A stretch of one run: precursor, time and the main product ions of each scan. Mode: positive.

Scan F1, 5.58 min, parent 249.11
92.0502/377
133.1010/442
150.0675/2424
150.9003/387
160.1255/564
161.0960/9999
176.1194/581
218.1898/3195
249.1095/2180

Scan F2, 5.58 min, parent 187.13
83.0860/2312
84.9602/1520
88.0221/9999
90.9480/269
97.9918/354
104.9596/223
105.9350/557
109.1018/298
116.9520/1661
117.9597/536
118.9678/383
119.9754/458
134.9623/391
135.9449/403
142.0682/297
159.0074/1154
163.9081/561
163.9401/1020
177.0187/381
180.0447/283
187.1264/6425

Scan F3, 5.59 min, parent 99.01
81.0705/2759
87.0046/9999
88.0048/3039
90.9481/1082
96.0098/620
97.0099/909

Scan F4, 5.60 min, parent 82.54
80.0349/9999
80.7243/2220
82.5372/1948

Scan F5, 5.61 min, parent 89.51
87.0045/9999
87.5061/266

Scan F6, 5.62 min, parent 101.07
82.0207/339
83.0497/9999
83.0860/390
84.0898/514
89.0026/4470
90.0014/1970
91.9498/345
98.0080/577
101.0714/5522

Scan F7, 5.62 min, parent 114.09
90.9481/7519
91.0014/675
91.0578/151
96.0811/623
108.9586/577
114.0916/9999

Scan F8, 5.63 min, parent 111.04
87.0045/830
88.0047/9999
93.0703/235
97.0100/2937

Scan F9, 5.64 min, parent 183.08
89.9404/237
90.9482/765
97.9691/313
99.9487/201
105.0338/9999
113.9639/8627
130.9664/362
131.9743/1578
141.9585/3410
148.9768/284
155.9746/684
159.9691/1429
177.9563/374
183.0803/2724

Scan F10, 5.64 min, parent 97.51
86.0069/9999
88.9530/912
90.9479/1639
95.0119/657

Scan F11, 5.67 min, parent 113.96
81.9963/234
90.9482/9999
91.0015/1534
96.0810/529
100.0066/241
113.9640/6438

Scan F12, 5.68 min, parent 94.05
80.0349/3659
82.0143/9999
83.0152/411
83.0383/230

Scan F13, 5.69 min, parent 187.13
83.0861/1587
84.9601/1942
88.0221/9999
102.9703/398
105.9352/558
108.8810/255
116.9519/2507
117.9598/1228
118.9676/1277
119.9751/640
128.9510/567
134.9622/369
148.1873/268
159.0079/1344
163.9081/594
163.9404/662
163.9646/504
177.0185/446
187.1262/7861

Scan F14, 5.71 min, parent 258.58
85.1018/9999
98.8914/2037
109.9075/1721
140.0679/4789
190.1578/2556
218.1898/4704
219.1948/2490
240.1602/2356
247.2103/3762
251.7787/2336

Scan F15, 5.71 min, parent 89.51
87.0045/9999

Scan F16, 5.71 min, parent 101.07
82.9559/351
83.0497/9999
84.0895/741
89.0025/5131
90.0012/2580
98.0076/1870
99.0056/390
101.0713/6196

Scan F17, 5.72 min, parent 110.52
87.0046/9999
88.0047/2614
90.9482/406
96.0098/417
97.0100/735

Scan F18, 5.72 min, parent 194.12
107.0494/133
118.9540/155
135.0439/3689
141.9704/1770
152.9618/151
156.9564/150
170.9731/2472
194.1174/9999

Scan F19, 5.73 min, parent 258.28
85.1015/3105
94.0830/471
130.0929/483
140.0678/1075
141.0715/1043
167.0549/1020
218.1906/2121
219.0713/485
258.2788/9999

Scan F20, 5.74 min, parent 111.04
87.0045/843
88.0047/9999
97.0100/3152

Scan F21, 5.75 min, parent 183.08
88.9325/223
89.9404/241
90.9481/679
95.0494/223
95.0860/200
97.9688/384
102.9485/376
105.0338/9999
113.9639/8817
130.9664/427
131.9743/1871
132.9587/231
141.9586/3454
148.9772/306
155.9746/809
159.9691/1672
177.9567/438
183.0804/2710

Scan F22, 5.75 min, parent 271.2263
81.0704/4177
83.0861/2074
95.0860/9999
97.1017/2566
109.1014/4433
111.1171/645
121.1013/841
123.1169/3069
135.1165/934
137.1322/708
207.2105/547
218.1896/3029
260.1152/532

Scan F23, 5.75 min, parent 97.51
86.0071/9999
88.9529/829
90.9483/1780

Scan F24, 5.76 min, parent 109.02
81.0704/1091
86.0069/9999
88.9528/610
95.0122/422

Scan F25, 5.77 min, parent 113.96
90.9481/9999
91.0013/1352
96.0814/559
97.0651/232
108.9585/735
113.9639/6468

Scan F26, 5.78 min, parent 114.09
81.9963/263
90.9481/7377
91.0015/934
96.0811/427
97.0651/245
108.9584/698
114.0915/9999

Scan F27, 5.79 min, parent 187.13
83.0861/1098
84.9602/1428
88.0220/9999
105.0483/315
105.9354/249
109.1013/259
116.9520/1930
117.9598/1105
118.9677/540
119.9753/403
128.9505/305
129.1158/244
134.9624/315
145.1451/272
145.9540/249
159.0078/483
163.9085/320
163.9402/962
163.9650/268
164.1684/247
173.0831/1146
177.0183/330
187.1263/6459

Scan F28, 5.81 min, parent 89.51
87.0045/9999
87.5059/375

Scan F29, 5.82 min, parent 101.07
83.0497/9999
83.0908/372
84.0892/698
89.0024/4812
90.0012/2452
98.0077/2688
99.0065/449
101.0714/5068

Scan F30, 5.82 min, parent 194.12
82.9337/231
107.0492/226
113.9636/171
125.9166/113
135.0441/3410
141.9702/1531
156.9577/181
170.9730/1930
189.0426/142
194.1173/9999

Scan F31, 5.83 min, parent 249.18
137.0591/405
148.0947/273
150.0674/2326
160.1248/728
161.0958/9999
176.1192/398
193.1222/8818
218.1899/543

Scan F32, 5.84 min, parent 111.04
87.0046/780
88.0047/9999
93.0703/204
97.0099/2634

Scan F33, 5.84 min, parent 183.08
88.9327/271
90.9481/735
97.9691/357
102.9485/249
105.0338/8852
113.9639/9999
130.9665/349
131.9742/1677
137.9641/209
141.9586/3628
148.9770/366
155.9746/738
159.9690/1706
177.9567/424
183.0805/2479

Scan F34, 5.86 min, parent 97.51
86.0069/9999
88.9525/1396
90.9484/559
94.8680/452

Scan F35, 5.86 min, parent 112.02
88.0048/699
88.9529/388
89.0024/9999
98.0076/2966
98.0172/378

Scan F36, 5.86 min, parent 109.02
81.0705/904
86.0070/9999
88.9527/203
95.0121/538

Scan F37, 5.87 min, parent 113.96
90.9482/9999
91.0015/1149
91.0580/251
96.0811/786
97.0651/263
108.9587/574
113.9638/5855

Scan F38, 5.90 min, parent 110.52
87.0046/9999
88.0047/3222
90.9482/441
96.0097/439
97.0100/856

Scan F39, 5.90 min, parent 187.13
83.0861/1240
84.9602/1473
88.0221/9999
97.9909/280
105.0488/333
111.0448/269
116.9518/2365
117.9598/1128
118.9676/1606
119.9755/460
128.9509/357
134.9626/387
142.0668/236
145.9544/428
159.0080/311
163.9089/389
163.9400/505
177.0189/376
187.1264/6767

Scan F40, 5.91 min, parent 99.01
81.0705/2179
87.0046/9999
88.0047/3388
90.9482/1000
96.0097/496
97.0099/911

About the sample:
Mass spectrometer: Q Exactive
Preparation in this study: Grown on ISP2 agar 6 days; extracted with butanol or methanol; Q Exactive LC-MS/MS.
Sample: strain: J1074; time: 6 days; run type: medium control; medium: ISP2 agar
Dataset: Streptomyces albus J1074
